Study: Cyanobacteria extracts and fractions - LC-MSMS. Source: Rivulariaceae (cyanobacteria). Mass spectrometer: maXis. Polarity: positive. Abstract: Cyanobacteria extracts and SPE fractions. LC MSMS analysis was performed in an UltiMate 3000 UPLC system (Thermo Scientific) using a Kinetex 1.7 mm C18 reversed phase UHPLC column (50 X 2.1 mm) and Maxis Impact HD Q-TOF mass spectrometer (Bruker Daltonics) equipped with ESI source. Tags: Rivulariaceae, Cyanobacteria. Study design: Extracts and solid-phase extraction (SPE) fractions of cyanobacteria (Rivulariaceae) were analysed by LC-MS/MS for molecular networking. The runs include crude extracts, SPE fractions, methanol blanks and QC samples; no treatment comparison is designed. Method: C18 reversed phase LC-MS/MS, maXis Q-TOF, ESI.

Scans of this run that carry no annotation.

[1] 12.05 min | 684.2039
359.0179 999
429.0826 557
355.0599 530
239.0772 360
225.0222 286
341.0092 278
299.0439 270
284.9966 260
682.5799 229
430.0865 219
360.0168 208
221.0674 205
167.0308 172
361.0172 144
356.0618 141
342.0087 120
343.0077 113
207.0101 109
357.0571 105
73.0112 95
650.5484 84
431.0837 80

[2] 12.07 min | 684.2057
359.0209 999
355.0588 763
429.0834 491
341.0098 477
299.0478 399
682.5786 391
239.0790 371
430.0855 307
356.0649 303
225.0241 279
360.0200 274
221.0655 243
650.5534 220
284.9931 187
149.0199 182
167.0332 137
361.0144 131
357.0557 112
147.0415 106
475.0042 104
431.0759 102
223.0448 101

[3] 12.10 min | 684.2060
359.0194 999
355.0615 632
429.0813 563
341.0067 517
239.0783 473
225.0261 382
430.0815 347
682.5756 333
299.0496 306
360.0176 293
361.0175 248
221.0649 225
167.0296 209
207.0120 173
284.9976 172
431.0803 167
281.0390 155
650.5504 145
356.0619 141
223.0448 138
149.0193 133
357.0576 129

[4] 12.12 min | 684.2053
359.0210 999
355.0616 759
429.0825 561
239.0774 415
341.0070 353
682.5781 352
225.0252 310
221.0672 281
430.0839 278
356.0623 250
360.0204 249
650.5503 205
149.0191 197
299.0478 197
361.0147 196
431.0823 178
284.9980 140
357.0592 140
167.0312 119
651.5565 119
226.0233 114
342.0037 104

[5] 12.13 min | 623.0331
623.0308 999
540.0056 933
477.9843 389
558.0120 227
475.9910 179
393.9622 168
415.9661 138
455.9837 138
541.0057 125
621.4518 125
413.9696 101
331.9436 89
457.9738 63
351.9510 58
309.9420 47
289.9323 46
478.9828 42
620.4368 39

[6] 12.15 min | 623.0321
623.0326 999
540.0048 822
477.9859 318
558.0172 236
475.9894 186
393.9637 162
541.0078 151
455.9846 146
415.9662 125
621.4521 120
413.9709 90
331.9420 78
457.9794 71
351.9521 58
478.9832 57
349.9543 56
373.9591 54
291.9259 48
287.9359 46
559.0182 45
391.9670 41

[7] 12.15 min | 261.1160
261.1147 999
133.0741 77
220.1572 76
162.0749 64
179.0867 58
174.1079 54

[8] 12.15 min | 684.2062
359.0193 999
355.0600 812
429.0822 791
682.5759 519
360.0188 457
341.0067 437
299.0492 418
239.0786 411
430.0818 392
225.0248 373
284.9970 325
361.0196 291
356.0618 266
167.0326 257
221.0665 210
431.0796 174
149.0198 171
650.5502 166
147.0393 142
300.0506 132
73.0095 118
240.0821 109

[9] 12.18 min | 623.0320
623.0309 999
540.0035 899
477.9870 341
558.0143 253
475.9899 183
393.9609 176
455.9827 151
413.9678 112
415.9629 90
331.9419 83
541.0075 74
351.9482 71
457.9764 66
621.4570 56
289.9300 52
333.9406 40
395.9580 40

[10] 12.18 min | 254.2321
212.2181 999
213.2239 160
254.2323 144
210.2007 80
95.0543 69
98.0653 59
100.0811 47
128.1146 42
107.0567 39
114.0966 39
126.1014 38
83.0489 34
86.0640 33
97.0686 33
142.1327 32
151.1201 31
70.0365 29
184.8668 28
72.0449 27

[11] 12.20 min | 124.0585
124.0579 999
83.0259 234
107.0306 102
122.0694 60
121.0611 52
108.0384 34
105.0136 34
65.9985 26
77.0012 26
97.0447 26
81.0224 25
109.0443 24
122.0524 24

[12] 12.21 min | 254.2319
212.2176 999
213.2233 116
254.2302 103
128.1158 85
109.0717 74
95.0542 55
100.0785 44
210.1987 39
111.0852 38
137.1053 33
211.2032 28
172.0648 28
147.0685 28
83.0513 27
156.1520 27
97.0717 25
123.0891 25
123.0624 23
169.9694 23
211.0921 21
67.0182 21
252.1313 21

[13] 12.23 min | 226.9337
184.1846 999
90.9440 218
148.0597 149
97.0689 140
124.0583 138
86.0639 120
185.1886 98
149.0569 97
172.0631 96
128.1152 95
189.0879 94
109.0717 74
107.0322 68
116.9424 59
118.9373 56
125.0427 48
83.0494 48
147.0527 46
183.0767 46
225.0306 46
115.9200 45
100.0802 44

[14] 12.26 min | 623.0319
623.0325 999
540.0040 741
477.9853 276
558.0162 221
475.9886 153
393.9633 151
455.9836 134
415.9655 101
413.9718 99
541.0070 92
331.9420 82
351.9509 79
289.9290 53
457.9773 44
373.9556 38

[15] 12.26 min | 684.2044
359.0189 999
429.0822 601
355.0605 579
239.0790 441
341.0078 348
225.0252 308
360.0197 300
430.0829 275
299.0486 268
221.0657 230
356.0607 198
361.0172 191
284.9962 189
149.0198 169
431.0816 165
167.0325 153
342.0076 117
357.0576 106
240.0796 104
418.9858 102
73.0107 90
223.0461 87

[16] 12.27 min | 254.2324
212.2186 999
115.9338 186
254.2287 173
228.8732 122
213.2233 107
83.0516 96
192.8553 92
210.8665 80
133.8319 70
172.0662 60
69.0332 59
230.8569 54
114.0975 52
133.9524 52
211.2029 52
220.8669 52
97.0697 47

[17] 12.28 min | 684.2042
359.0195 999
429.0816 615
355.0604 576
239.0775 439
360.0197 343
225.0255 302
341.0080 294
430.0829 259
299.0492 246
167.0322 220
221.0661 213
284.9964 205
356.0608 195
149.0194 175
361.0180 175
431.0826 148
342.0081 121
357.0601 119
281.0369 107
418.9896 94
240.0773 89
73.0103 88

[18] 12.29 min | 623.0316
623.0317 999
540.0035 794
477.9844 300
558.0140 251
393.9624 178
475.9910 166
455.9825 118
331.9438 106
415.9655 99
413.9702 92
541.0078 73
351.9514 53
457.9785 51
289.9311 38

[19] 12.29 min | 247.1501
124.0586 999
148.0618 307
165.0908 122
107.0300 109
135.9418 73
145.9418 53
125.0637 50
189.0894 42
117.9315 35
83.0250 30
163.9405 29
149.0612 28
172.8409 23
84.9254 22

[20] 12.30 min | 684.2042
359.0193 999
355.0603 711
429.0822 673
239.0780 482
225.0251 422
341.0078 418
360.0201 350
430.0820 311
299.0491 286
356.0619 250
284.9967 244
221.0665 242
149.0194 239
361.0185 237
167.0325 211
418.9904 170
431.0825 166
357.0571 157
342.0084 138
281.0373 129
73.0107 126
147.0404 110

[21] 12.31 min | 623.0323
623.0320 999
540.0043 894
477.9857 312
558.0139 289
475.9892 184
455.9818 157
393.9637 155
413.9702 118
415.9666 101
541.0040 98
331.9435 89
351.9503 69
457.9780 51
289.9307 51
478.9857 41

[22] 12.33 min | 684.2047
359.0194 999
355.0600 666
429.0820 635
239.0786 487
225.0258 399
341.0076 384
360.0201 375
299.0490 314
221.0662 250
167.0324 249
430.0830 239
356.0606 231
361.0184 216
149.0195 211
284.9962 192
357.0593 140
431.0809 137
418.9879 128
342.0067 125
73.0104 123
147.0400 121
240.0783 119

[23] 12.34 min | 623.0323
623.0315 999
540.0035 704
477.9854 270
558.0156 231
475.9892 141
393.9630 139
413.9694 114
455.9844 112
541.0069 95
415.9661 92
331.9441 74
351.9505 53
289.9299 49
457.9777 36

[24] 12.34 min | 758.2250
299.0488 999
359.0193 586
355.0611 470
281.0377 372
415.0295 367
239.0783 365
149.0198 316
429.0836 293
225.0246 288
503.1040 277
300.0504 274
167.0319 273
221.0666 229
360.0204 218
416.0318 203
341.0063 191
344.9672 158
301.0461 152
356.0626 130
430.0807 130
505.1011 128
361.0155 118

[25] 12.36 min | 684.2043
359.0191 999
355.0604 617
429.0818 610
239.0776 423
341.0076 351
225.0238 348
360.0193 319
430.0829 288
299.0488 271
221.0656 241
284.9969 225
356.0620 206
167.0320 202
149.0202 198
361.0186 189
431.0800 146
342.0081 125
240.0802 102
207.0119 97
147.0403 96
73.0112 92
223.0464 90

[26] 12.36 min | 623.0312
623.0319 999
540.0032 822
477.9864 326
558.0151 292
393.9629 173
475.9893 165
455.9829 152
413.9706 110
415.9660 108
541.0068 87
331.9442 82
351.9510 58
289.9297 56
457.9785 46
353.9478 42
287.9349 37

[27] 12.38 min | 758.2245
299.0494 999
359.0195 536
355.0599 378
281.0376 350
415.0298 338
239.0788 327
429.0828 314
300.0501 276
149.0200 273
225.0252 264
167.0322 229
503.1025 198
221.0661 179
341.0074 177
360.0203 154
430.0817 151
301.0469 148
147.0402 143
356.0598 142
504.1036 136
361.0160 135
416.0334 131

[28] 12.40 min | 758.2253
299.0491 999
359.0194 649
281.0371 388
415.0290 388
355.0608 355
239.0784 353
429.0813 292
167.0329 251
149.0192 245
341.0073 243
503.1041 226
300.0493 214
225.0246 186
416.0297 161
360.0218 161
301.0480 154
221.0668 141
417.0270 139
430.0822 130
356.0602 125
504.1036 105
344.9660 102

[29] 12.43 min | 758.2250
299.0490 999
359.0193 514
239.0773 348
355.0611 331
281.0370 325
300.0505 294
415.0297 289
429.0821 289
149.0202 286
225.0248 258
167.0322 224
503.1032 220
341.0078 195
416.0318 178
360.0193 167
221.0656 135
301.0479 117
282.0394 114
147.0409 113
284.9958 112
356.0620 105
504.1063 103

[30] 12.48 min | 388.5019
223.0457 999
149.0219 888
361.0402 736
353.0531 554
133.9446 500
131.9462 449
207.0118 446
225.0242 439
147.0432 429
316.0463 425
214.8979 415
115.9297 391
167.0311 381
264.8601 378
248.8803 375
239.0869 314
230.8754 304
353.9420 290
84.9251 287
345.1796 287
320.8192 280
281.0296 263
